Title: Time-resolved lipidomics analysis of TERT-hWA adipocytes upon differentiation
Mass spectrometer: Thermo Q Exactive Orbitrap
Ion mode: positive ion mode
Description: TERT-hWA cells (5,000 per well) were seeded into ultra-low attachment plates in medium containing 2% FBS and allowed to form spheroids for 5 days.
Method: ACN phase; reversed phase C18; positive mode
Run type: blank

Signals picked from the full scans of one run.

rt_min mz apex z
6.82 330.228 2.8e4 -
6.87 508.458 6.4e4 -
6.91 630.805 6.1e4 -
6.91 462.147 4.7e4 -
6.91 352.233 4.1e4 -
6.91 350.987 3.6e4 -
6.91 327.382 3.3e4 -
6.91 340.212 2.9e4 -
6.91 366.264 2.7e4 -
6.96 496.341 4.4e4 -
6.96 750.601 3.6e4 -
6.96 385.154 3.6e4 -
6.96 563.822 3.4e4 -
6.96 359.859 3.2e4 -
7.00 464.431 7.7e4 -
7.00 349.060 4.0e4 -
7.00 286.274 3.4e4 -
7.04 516.427 1.2e5 1
7.04 304.212 4.2e4 -
7.09 467.314 1.2e5 1
7.09 371.101 4.7e4 -
7.09 306.191 4.0e4 -
7.09 376.233 3.8e4 -
7.09 336.238 3.6e4 -
7.09 344.207 3.4e4 -
7.09 404.265 3.4e4 -
7.09 308.207 3.2e4 -
7.09 557.445 3.2e4 -
7.09 563.370 2.9e4 -
7.13 490.389 1.2e5 1
7.13 348.239 4.1e4 -
7.13 564.815 3.9e4 -
7.18 445.332 1.2e5 1
7.18 562.818 8.1e4 -
7.18 416.813 6.4e4 -
7.18 340.358 5.5e4 -
7.18 350.218 5.1e4 -
7.18 483.289 4.2e4 -
7.18 759.502 4.1e4 -
7.18 486.798 3.8e4 -
7.18 420.260 3.6e4 -
7.18 430.841 3.0e4 -
7.22 902.657 3.9e4 -
7.22 327.178 3.1e4 -
7.27 1159.686 1.3e5 1
7.27 420.405 8.8e4 -
7.27 359.254 6.8e4 -
7.27 640.834 6.3e4 -
7.27 276.119 4.5e4 -
7.27 253.143 3.8e4 -
7.27 834.766 3.5e4 -
7.27 290.160 3.2e4 -
7.31 1138.756 1.1e5 1
7.31 494.830 1.0e5 -
7.31 1143.712 6.2e4 -
7.31 448.400 5.2e4 -
7.31 688.764 4.3e4 -
7.31 326.269 3.9e4 -
7.31 631.809 3.2e4 -
7.31 330.300 2.9e4 -
7.35 901.653 8.3e4 -
7.35 492.435 6.5e4 -
7.35 887.638 5.3e4 -
7.35 447.389 4.3e4 -
7.35 427.847 4.2e4 -
7.35 529.388 3.8e4 -
7.35 742.762 3.4e4 -
7.40 492.368 1.1e5 1
7.40 492.463 6.8e4 -
7.40 910.714 6.4e4 1
7.40 307.857 3.5e4 -
7.40 538.146 3.0e4 -
7.40 273.139 2.8e4 -
7.44 931.643 1.2e5 1
7.44 289.180 8.9e4 -
7.44 335.221 5.4e4 -
7.44 747.482 5.3e4 -
7.44 393.288 5.0e4 -
7.44 308.207 2.9e4 -
7.49 426.842 1.3e5 -
7.49 694.460 1.3e5 -
7.49 447.322 1.1e5 -
7.49 492.443 1.0e5 -
7.49 469.364 9.2e4 -
7.49 492.376 7.5e4 -
7.49 469.302 7.4e4 -
7.49 537.318 6.4e4 -
7.49 349.238 5.0e4 -
7.49 280.212 3.6e4 -
7.49 276.181 3.6e4 -
7.49 400.904 3.6e4 -
7.49 309.283 3.2e4 -
7.53 534.416 7.4e4 -
7.53 376.379 5.7e4 -
7.53 740.766 4.4e4 -
7.53 428.839 4.2e4 -
7.53 377.327 4.1e4 -
7.53 350.822 3.4e4 -
7.57 672.778 5.3e4 -
7.57 902.754 3.2e4 -
